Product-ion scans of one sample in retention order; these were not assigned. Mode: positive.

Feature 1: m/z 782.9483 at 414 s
s over 30%: 89.061 / 119.053 / 133.087 / 147.048 / 163.079 / 177.113 / 207.106 / 299.062 | m 5 to 30%: 115.077 / 145.069 / 159.103 / 167.057 / 189.095 / 221.139 / 251.130 / 283.176 / 295.157 / 297.082

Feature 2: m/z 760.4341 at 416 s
s over 30%: 89.061 / 119.054 / 133.087 / 147.048 / 177.113 / 207.105 / 299.062 | m 5 to 30%: 115.077 / 131.070 / 145.069 / 159.101 / 163.079 / 167.056 / 189.095 / 221.139 / 233.120 / 251.132 / 281.051

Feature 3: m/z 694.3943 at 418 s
s over 30%: 89.061 / 119.054 / 133.087 / 147.048 / 163.079 / 177.113 / 207.105 / 299.062 | m 5 to 30%: 115.077 / 145.069 / 159.102 / 167.056 / 189.095 / 233.122 / 251.131 / 281.051 / 297.082 / 300.062

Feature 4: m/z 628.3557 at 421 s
s over 30%: 89.061 / 119.053 / 133.087 / 147.048 / 163.079 / 167.056 / 177.113 / 207.106 / 251.131 / 299.062 / 300.063 | m 5 to 30%: 145.068 / 189.094 / 195.050 / 233.121 / 281.052 / 297.081 / 301.058

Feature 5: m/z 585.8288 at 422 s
s over 30%: 89.061 / 119.053 / 133.087 / 145.069 / 147.048 / 163.079 / 177.113 / 207.105 / 299.061 | m 5 to 30%: 149.046 / 167.056 / 189.094 / 191.074 / 195.051 / 225.042 / 251.132 / 281.051 / 300.064

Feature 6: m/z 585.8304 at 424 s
s over 30%: 89.062 / 119.053 / 133.087 / 147.048 / 163.079 / 167.055 / 177.113 / 195.051 / 207.105 / 251.132 / 299.062 | m 5 to 30%: 145.068 / 165.057 / 189.096 / 191.076 / 225.042 / 281.050 / 300.061

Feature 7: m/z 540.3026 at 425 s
s over 30%: 89.061 / 119.053 / 133.087 / 147.048 / 163.080 / 207.105 / 299.062 | m 5 to 30%: 145.071 / 167.055 / 169.035 / 177.040 / 177.112 / 189.092 / 195.052 / 225.042 / 251.131 / 281.050 / 301.059

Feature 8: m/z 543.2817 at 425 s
s over 30%: 89.061 / 119.053 / 133.087 / 147.048 / 163.079 / 167.056 / 207.105 / 251.133 / 299.063 / 300.064 | m 5 to 30%: 115.056 / 145.070 / 169.033 / 177.112 / 189.094 / 225.041 / 539.194 / 541.171

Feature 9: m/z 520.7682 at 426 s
s over 30%: 89.060 / 119.054 / 133.086 / 145.070 / 147.048 / 163.081 / 167.055 / 177.113 / 189.095 / 207.105 / 299.062 / 301.062 | m 5 to 30%: 120.055 / 169.032 / 195.051 / 281.052 / 300.062 / 441.354

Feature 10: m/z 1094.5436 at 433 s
s over 30%: 89.061 / 119.053 / 133.087 / 147.048 / 163.080 / 177.112 / 207.105 / 251.131 / 1094.541 | m 5 to 30%: 115.076 / 145.069 / 159.102 / 189.094 / 221.140 / 223.064 / 233.121 / 359.029 / 689.410

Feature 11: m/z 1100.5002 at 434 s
s over 30%: 1100.500 | m 5 to 30%: 89.058 / 119.054 / 121.048 / 133.086 / 147.047 / 159.104 / 163.079 / 177.112 / 189.095 / 191.075 / 207.104 / 251.129 / 431.084 / 689.412 / 1096.539 / 1097.547 / 1097.643

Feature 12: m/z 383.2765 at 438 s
s over 30%: 383.276 | m 5 to 30%: 93.072 / 105.070 / 123.124 / 162.146 / 201.096 / 237.120 / 289.200 / 293.138 / 325.172 / 366.316

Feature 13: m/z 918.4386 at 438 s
s over 30%: 89.061 / 119.052 / 133.086 / 147.049 / 159.100 / 163.078 / 167.055 / 177.112 / 207.104 / 251.131 / 513.306 / 918.437 | m 5 to 30%: 145.067 / 187.118 / 189.095 / 208.109 / 225.047 / 359.027

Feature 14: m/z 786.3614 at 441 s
s over 30%: 89.060 / 119.053 / 133.087 / 147.048 / 163.080 / 177.112 / 207.105 / 251.130 / 381.230 | m 5 to 30%: 120.057 / 165.060 / 189.096 / 191.073 / 311.292 / 339.185 / 355.073 / 359.028 / 382.235

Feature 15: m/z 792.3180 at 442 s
s over 30%: 792.317 | m 5 to 30%: 79.013 / 89.066 / 95.090 / 99.049 / 119.054 / 133.090 / 163.081 / 165.078 / 174.131 / 177.116 / 184.077 / 211.130 / 227.129 / 311.292 / 481.258 / 789.481 / 789.552

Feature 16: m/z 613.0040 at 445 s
s over 30%: 89.061 / 133.086 / 177.113 / 317.172 | m 5 to 30%: 119.052 / 144.078 / 145.070 / 147.049 / 164.084 / 167.060 / 213.111 / 265.165 / 283.176 / 286.015 / 299.061 / 327.195 / 355.068 / 611.404

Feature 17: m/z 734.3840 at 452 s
s over 30%: 89.061 / 119.053 / 133.087 / 147.048 / 163.079 / 177.113 / 207.105 / 355.070 | m 5 to 30%: 115.076 / 145.069 / 159.103 / 167.056 / 189.095 / 221.138 / 233.121 / 251.131 / 299.062 / 356.070

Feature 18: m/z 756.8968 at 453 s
s over 30%: 89.061 / 119.054 / 133.087 / 147.048 / 163.079 / 177.113 / 207.105 / 355.071 | m 5 to 30%: 145.069 / 159.101 / 167.056 / 189.095 / 221.139 / 251.129 / 252.133 / 299.063 / 356.072 / 661.484

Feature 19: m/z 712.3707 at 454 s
s over 30%: 89.061 / 119.053 / 133.087 / 147.048 / 163.079 / 177.113 / 207.105 / 355.070 | m 5 to 30%: 115.077 / 145.069 / 159.102 / 167.057 / 189.095 / 239.096 / 251.131 / 299.062 / 356.072 / 371.102

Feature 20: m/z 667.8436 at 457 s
s over 30%: 89.061 / 119.054 / 133.087 / 145.068 / 147.048 / 163.079 / 177.112 / 207.106 / 251.131 / 355.068 | m 5 to 30%: 149.044 / 159.103 / 167.056 / 189.094 / 239.095 / 285.008 / 299.062 / 356.070

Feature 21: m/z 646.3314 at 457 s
s over 30%: 89.061 / 119.053 / 133.087 / 147.049 / 163.080 / 167.056 / 177.112 / 207.105 / 251.131 / 355.070 | m 5 to 30%: 115.077 / 145.068 / 189.095 / 195.050 / 239.097 / 299.063 / 356.070 / 357.067

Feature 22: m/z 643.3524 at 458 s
s over 30%: 89.061 / 119.054 / 133.087 / 145.070 / 147.048 / 163.079 / 167.056 / 177.112 / 189.094 / 207.105 / 251.131 / 355.070 | m 5 to 30%: 103.022 / 159.105 / 165.059 / 223.065 / 299.063 / 356.071

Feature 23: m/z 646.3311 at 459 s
s over 30%: 89.061 / 119.053 / 133.087 / 147.048 / 163.080 / 167.057 / 177.113 / 207.106 / 239.098 / 251.133 / 299.060 / 355.073 | m 5 to 30%: 115.076 / 145.068 / 164.084 / 225.043 / 285.010 / 356.075

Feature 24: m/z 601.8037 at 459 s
s over 30%: 89.061 / 119.054 / 133.087 / 147.048 / 163.079 / 167.056 / 207.106 / 355.070 | m 5 to 30%: 145.069 / 149.046 / 177.114 / 189.095 / 225.043 / 239.096 / 251.131 / 285.009 / 299.062 / 356.071

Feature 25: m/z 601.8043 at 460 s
s over 30%: 89.061 / 119.054 / 120.055 / 133.087 / 145.069 / 147.048 / 163.079 / 167.058 / 177.113 / 189.095 / 207.106 / 251.132 / 299.062 / 355.070 | m 5 to 30%: 149.047 / 225.046 / 239.095 / 285.007

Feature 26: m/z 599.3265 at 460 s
s over 30%: 89.061 / 119.053 / 133.087 / 147.048 / 163.079 / 207.106 / 251.132 / 355.071 | m 5 to 30%: 145.070 / 149.048 / 167.057 / 177.113 / 189.095 / 225.048 / 233.121 / 285.010 / 299.062 / 356.069

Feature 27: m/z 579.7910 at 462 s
s over 30%: 89.061 / 119.053 / 133.087 / 147.048 / 163.079 / 167.056 / 189.094 / 207.105 / 355.070 | m 5 to 30%: 103.024 / 145.070 / 169.033 / 177.112 / 195.051 / 267.121 / 285.010 / 299.063 / 577.406

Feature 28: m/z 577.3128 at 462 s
s over 30%: 89.060 / 119.053 / 133.086 / 147.047 / 163.079 / 163.111 / 167.055 / 177.112 / 207.104 / 225.043 / 239.094 / 251.128 / 283.151 / 299.061 / 355.077 | m 5 to 30%: 77.004 / 145.069 / 575.394

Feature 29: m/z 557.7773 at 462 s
s over 30%: 89.061 / 119.053 / 133.087 / 147.049 / 163.080 / 167.056 / 207.106 / 355.071 | m 5 to 30%: 145.070 / 149.045 / 165.060 / 189.096 / 195.051 / 225.042 / 285.013 / 299.063 / 356.073 / 539.195

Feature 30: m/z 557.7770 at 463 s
s over 30%: 75.025 / 89.061 / 117.037 / 119.055 / 121.103 / 133.086 / 147.046 / 163.081 / 167.057 / 189.111 / 207.103 / 227.126 / 233.115 / 303.012 / 311.294 / 313.276 / 355.074 | m 5 to 30%: 483.366

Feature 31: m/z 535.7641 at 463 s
s over 30%: 89.060 / 119.052 / 121.034 / 133.086 / 147.047 / 163.078 / 167.057 / 199.169 / 207.106 / 251.139 / 285.006 / 355.069 / 356.065 | m 5 to 30%: 87.047 / 95.016 / 165.056 / 171.140 / 189.090

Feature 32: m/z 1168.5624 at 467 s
s over 30%: 89.061 / 119.054 / 133.087 / 147.048 / 163.079 / 177.112 / 207.106 / 251.130 / 299.063 / 1168.563 | m 5 to 30%: 115.077 / 159.103 / 167.055 / 175.098 / 189.094 / 221.140 / 233.123 / 689.412

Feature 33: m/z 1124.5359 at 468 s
s over 30%: 119.053 / 133.087 / 147.047 / 163.080 / 177.113 / 189.096 / 207.105 / 251.129 / 299.063 / 1124.536 | m 5 to 30%: 89.061 / 159.103 / 191.073 / 252.133 / 265.165 / 503.110 / 603.337 / 645.385

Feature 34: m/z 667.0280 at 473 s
s over 30%: 89.062 / 133.087 / 177.113 / 184.074 | m 5 to 30%: 119.054 / 144.077 / 145.068 / 167.056 / 178.115 / 207.106 / 221.139 / 223.063 / 225.045 / 251.131 / 283.175 / 355.071 / 359.026 / 665.426

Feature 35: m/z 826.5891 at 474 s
s over 30%: 311.295 / 823.311 / 824.310 | m 5 to 30%: 299.061 / 312.298 / 359.028 / 361.035 / 822.307 / 824.549 / 826.595 | w up to 5%: 331.184 / 371.100 / 823.567

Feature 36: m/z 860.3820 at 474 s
s over 30%: 89.062 / 119.054 / 133.087 / 147.048 / 163.080 / 177.114 / 207.107 / 251.134 / 381.230 | m 5 to 30%: 145.070 / 165.058 / 167.057 / 189.094 / 208.110 / 299.061 / 359.030 / 382.234 / 415.037

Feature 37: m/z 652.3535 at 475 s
s over 30%: 89.061 / 133.087 / 177.113 | m 5 to 30%: 115.077 / 119.052 / 131.071 / 145.069 / 147.049 / 167.056 / 207.106 / 221.140 / 225.046 / 251.131 / 283.176 / 309.192 / 341.018 / 355.069 / 359.029

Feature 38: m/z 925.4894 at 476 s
s over 30%: 89.062 / 133.088 / 177.114 / 207.107 / 251.133 | m 5 to 30%: 115.077 / 119.054 / 144.079 / 145.070 / 147.049 / 159.104 / 163.080 / 166.092 / 189.096 / 221.140 / 233.122 / 429.090 / 925.488

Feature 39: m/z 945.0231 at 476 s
s over 30%: 89.062 / 133.088 / 147.049 / 159.102 / 163.080 / 177.114 / 207.107 / 251.132 | m 5 to 30%: 115.077 / 119.055 / 145.068 / 175.098 / 189.097 / 221.140 / 223.067 / 233.120 / 355.067 / 429.089

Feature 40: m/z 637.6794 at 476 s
s over 30%: 89.062 / 133.086 / 147.049 / 177.114 / 221.139 | m 5 to 30%: 87.045 / 119.053 / 138.087 / 144.078 / 145.070 / 163.082 / 175.097 / 207.105 / 223.064 / 283.176 / 327.203 / 355.072 / 359.027

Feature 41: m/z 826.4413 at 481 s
s over 30%: 89.061 / 115.077 / 119.053 / 133.086 / 147.048 / 163.079 / 177.113 / 189.095 / 207.105 / 251.132 | m 5 to 30%: 145.068 / 159.102 / 167.055 / 225.044 / 299.064 / 355.072 / 359.027 / 429.087

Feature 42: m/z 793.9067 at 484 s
s over 30%: 89.061 / 119.053 / 133.087 / 147.048 / 163.079 / 177.112 / 207.105 | m 5 to 30%: 145.069 / 159.102 / 167.056 / 189.095 / 221.138 / 223.065 / 225.044 / 239.094 / 251.131 / 299.062 / 359.028

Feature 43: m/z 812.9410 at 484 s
s over 30%: 119.054 / 133.088 / 147.048 / 177.112 / 207.106 / 223.062 / 227.202 / 359.026 / 429.091 | m 5 to 30%: 89.061 / 159.103 / 163.081 / 167.059 / 189.094 / 225.039 / 251.131 / 299.062 / 445.123

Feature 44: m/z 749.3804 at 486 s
s over 30%: 89.061 / 119.053 / 133.087 / 147.048 / 163.079 / 177.113 / 207.105 | m 5 to 30%: 115.076 / 145.069 / 159.102 / 167.056 / 189.095 / 225.044 / 233.121 / 239.095 / 251.131 / 355.069 / 359.029

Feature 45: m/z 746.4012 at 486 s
s over 30%: 89.061 / 119.053 / 133.087 / 147.048 / 163.079 / 177.113 / 207.105 / 251.131 | m 5 to 30%: 145.069 / 159.102 / 167.056 / 189.095 / 223.064 / 295.158 / 299.062 / 355.070 / 359.029 / 429.090

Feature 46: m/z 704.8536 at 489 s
s over 30%: 89.061 / 119.053 / 133.087 / 147.048 / 163.079 / 167.056 / 207.105 | m 5 to 30%: 115.077 / 145.069 / 149.046 / 177.113 / 189.094 / 223.064 / 225.044 / 239.096 / 251.131 / 355.070 / 359.028

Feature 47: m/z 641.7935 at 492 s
s over 30%: 641.791 | m 5 to 30%: 89.061 / 119.054 / 125.098 / 133.086 / 147.048 / 163.079 / 167.056 / 189.112 / 207.106 / 227.128 / 245.139 / 313.273 / 369.228 / 387.237 / 455.371 / 483.367 / 625.465

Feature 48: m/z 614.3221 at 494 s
s over 30%: 89.061 / 119.053 / 133.087 / 147.048 / 163.079 / 167.057 / 177.112 / 207.106 / 225.042 / 251.130 / 359.030 | m 5 to 30%: 75.029 / 145.069 / 148.050 / 149.044 / 239.095 / 299.062 / 355.071

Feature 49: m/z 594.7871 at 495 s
s over 30%: 89.061 / 119.053 / 133.088 / 147.048 / 163.079 / 167.057 / 177.111 / 207.106 / 223.062 / 225.042 / 359.026 | m 5 to 30%: 120.056 / 121.033 / 149.044 / 165.056 / 169.057 / 189.092 / 355.068

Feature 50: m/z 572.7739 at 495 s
s over 30%: 89.061 / 119.053 / 133.089 / 147.049 / 163.079 / 167.056 / 207.105 / 317.172 | m 5 to 30%: 145.069 / 165.060 / 168.058 / 223.063 / 225.048 / 239.091 / 318.175 / 337.200 / 355.073 / 359.034

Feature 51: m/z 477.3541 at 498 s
s over 30%: 477.354 | m 5 to 30%: 93.056 / 95.077 / 121.094 / 201.167 / 207.202 / 249.044 / 249.067 / 249.161 / 250.070 / 305.214 / 306.140 / 361.190 / 362.195 / 437.385 / 459.374 / 463.241 / 474.460

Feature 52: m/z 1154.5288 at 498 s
s over 30%: 89.061 / 119.053 / 133.087 / 147.048 / 163.079 / 177.113 / 189.094 / 207.105 / 251.131 / 601.361 / 1154.527 | m 5 to 30%: 115.077 / 145.069 / 159.103 / 233.120 / 295.157 / 355.068 / 559.314

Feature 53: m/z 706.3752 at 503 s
s over 30%: 89.061 / 119.053 / 133.087 / 177.112 / 221.140 / 283.175 / 299.063 | m 5 to 30%: 144.079 / 145.069 / 163.081 / 207.105 / 227.128 / 239.096 / 251.133 / 255.119 / 680.664 / 680.995 / 703.476

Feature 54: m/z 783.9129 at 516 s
s over 30%: 89.061 / 119.054 / 133.087 / 147.048 / 163.079 / 177.113 / 207.106 / 251.132 / 299.062 | m 5 to 30%: 115.077 / 145.069 / 159.104 / 167.056 / 189.095 / 208.108 / 225.042 / 233.120 / 239.096

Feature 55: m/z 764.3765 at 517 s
s over 30%: 89.061 / 119.053 / 133.087 / 147.048 / 159.102 / 163.080 / 167.057 / 177.113 / 207.105 / 239.096 / 251.131 / 299.060 | m 5 to 30%: 145.068 / 149.046 / 189.095 / 221.139 / 359.028 / 429.091

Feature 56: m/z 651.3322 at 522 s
s over 30%: 89.061 / 119.053 / 133.087 / 145.069 / 147.049 / 163.079 / 167.056 / 189.094 / 207.105 / 251.130 / 299.063 | m 5 to 30%: 165.060 / 169.035 / 177.113 / 191.076 / 195.050 / 239.098 / 359.028

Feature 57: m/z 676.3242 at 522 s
s over 30%: 119.053 / 133.085 / 147.048 / 167.056 / 299.062 / 417.225 / 673.464 / 674.466 | m 5 to 30%: 163.078 / 169.056 / 189.094 / 207.104 / 221.084 / 223.061 / 300.062 / 391.236 / 418.226 / 673.774

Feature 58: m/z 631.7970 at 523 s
s over 30%: 89.061 / 119.053 / 133.086 / 147.048 / 163.080 / 167.057 / 207.105 / 239.096 / 299.062 | m 5 to 30%: 77.008 / 134.090 / 145.069 / 149.045 / 168.056 / 189.098 / 225.043 / 251.135 / 359.031

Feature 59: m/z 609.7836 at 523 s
s over 30%: 89.061 / 119.053 / 133.087 / 147.049 / 163.079 / 167.055 / 207.105 / 239.098 / 251.130 | m 5 to 30%: 145.068 / 149.047 / 177.112 / 189.094 / 225.042 / 240.099 / 299.060 / 355.070 / 359.029

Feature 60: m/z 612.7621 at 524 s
s over 30%: 612.761 | m 5 to 30%: 89.061 / 95.088 / 119.053 / 147.049 / 149.045 / 167.056 / 191.072 / 195.106 / 251.130 / 355.064 | w up to 5%: 133.087 / 167.104 / 168.051 / 169.058 / 240.098 / 300.060 / 595.454

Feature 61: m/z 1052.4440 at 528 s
s over 30%: 89.061 / 119.053 / 133.087 / 147.048 / 163.080 / 177.113 / 207.106 / 251.131 / 425.257 | m 5 to 30%: 145.069 / 159.103 / 189.095 / 221.139 / 233.121 / 355.071 / 383.210 / 426.259 / 1052.441

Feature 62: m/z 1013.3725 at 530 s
s over 30%: 1013.372 | m 5 to 30%: 119.053 / 133.086 / 147.047 / 163.080 / 177.112 / 207.106 / 381.227 | w up to 5%: 89.060 / 120.051 / 145.068 / 148.053 / 164.084 / 165.060 / 165.079 / 208.105 / 251.130 / 382.235

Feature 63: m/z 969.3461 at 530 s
s over 30%: 969.345 | w up to 5%: 89.059 / 119.054 / 120.056 / 133.088 / 145.071 / 147.049 / 148.050 / 149.046 / 163.080 / 164.083 / 189.096 / 191.074 / 207.106 / 251.134 / 337.204 / 338.206 / 355.213

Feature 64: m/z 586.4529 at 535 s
s over 30%: 411.363 | m 5 to 30%: 79.056 / 157.098 / 183.120 / 319.189 / 329.205 / 330.216 / 412.367 / 413.370 | w up to 5%: 95.086 / 111.043 / 113.050 / 186.141 / 189.128 / 202.135 / 389.254 / 445.300 / 465.388

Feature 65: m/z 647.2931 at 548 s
s over 30%: 119.053 / 133.087 / 147.048 / 163.080 / 167.056 / 177.114 / 207.105 / 645.467 | m 5 to 30%: 89.061 / 145.069 / 149.045 / 165.060 / 168.057 / 208.107 / 225.043 / 239.095 / 251.131 / 299.061

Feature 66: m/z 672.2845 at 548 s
s over 30%: 672.283 | m 5 to 30%: 119.054 / 133.089 / 147.049 / 167.055 / 189.089 / 207.103 / 221.089 / 239.096 / 389.227 / 669.477 | w up to 5%: 89.063 / 163.078 / 177.112 / 227.127 / 390.236 / 391.247 / 401.235

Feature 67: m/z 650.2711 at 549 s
s over 30%: 650.269 | m 5 to 30%: 119.052 / 147.048 / 149.043 / 163.079 / 167.057 / 239.093 / 647.479 | w up to 5%: 89.062 / 120.054 / 133.086 / 168.056 / 207.106 / 208.105 / 211.094 / 299.065 / 335.180 / 393.227

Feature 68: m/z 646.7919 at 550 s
s over 30%: 89.061 / 167.055 / 233.075 / 333.168 / 334.172 / 363.213 | m 5 to 30%: 133.086 / 147.049 / 177.114 / 227.120 / 239.096 / 309.164 / 359.213 / 361.200 / 361.229 / 389.232 / 390.230 / 439.368

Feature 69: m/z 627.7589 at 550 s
s over 30%: 319.188 / 341.205 / 389.251 / 447.290 / 505.332 / 563.374 / 627.754 | m 5 to 30%: 89.062 / 115.077 / 175.133 / 211.095 / 212.097 / 233.172 / 345.222 / 380.251 / 411.357 / 525.851 / 621.414

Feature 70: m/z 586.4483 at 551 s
s over 30%: 301.178 / 305.171 / 583.732 / 584.227 | m 5 to 30%: 167.107 / 209.114 / 263.158 / 302.182 / 303.155 / 305.126 / 306.175 / 329.211 / 331.220 / 457.357 / 583.225 / 583.677 / 584.728 / 586.445

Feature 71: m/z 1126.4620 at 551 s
s over 30%: 119.054 / 133.087 / 147.048 / 163.080 / 207.105 / 251.131 / 425.256 | m 5 to 30%: 89.061 / 177.113 / 189.095 / 221.138 / 233.120 / 295.158 / 299.063 / 355.070 / 383.210 / 426.260 / 1126.463

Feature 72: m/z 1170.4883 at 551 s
s over 30%: 89.061 / 119.054 / 133.086 / 147.049 / 163.079 / 177.113 / 189.095 / 207.105 / 251.133 / 469.282 / 1170.484 | m 5 to 30%: 190.095 / 208.107 / 233.122 / 299.061 / 355.068 / 427.233 / 470.284

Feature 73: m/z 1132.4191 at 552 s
s over 30%: 1132.419 | m 5 to 30%: 89.061 / 119.053 / 133.086 / 147.048 / 163.080 / 164.080 / 177.111 / 207.106 / 208.108 / 251.131 / 425.257 / 1129.462 | w up to 5%: 189.095 / 209.103 / 299.060 / 426.258 / 1128.459

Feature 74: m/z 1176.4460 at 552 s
s over 30%: 147.048 / 1176.451 | m 5 to 30%: 89.062 / 119.054 / 121.050 / 133.087 / 134.092 / 163.078 / 177.109 / 207.105 / 225.053 / 295.157 / 301.065 / 469.276 / 1172.063 / 1172.570 / 1173.500 / 1174.497

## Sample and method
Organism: Homo sapiens
MS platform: maXis
This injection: material: hand skin swab; clinical group: transplant recipients, chronic illness; time: lab visit; extract: methanol 100%; treatment: immunosuppressant therapy after organ transplant; side: Right; method: reverse phase C18, ESI positive, maXis Impact HD
Project: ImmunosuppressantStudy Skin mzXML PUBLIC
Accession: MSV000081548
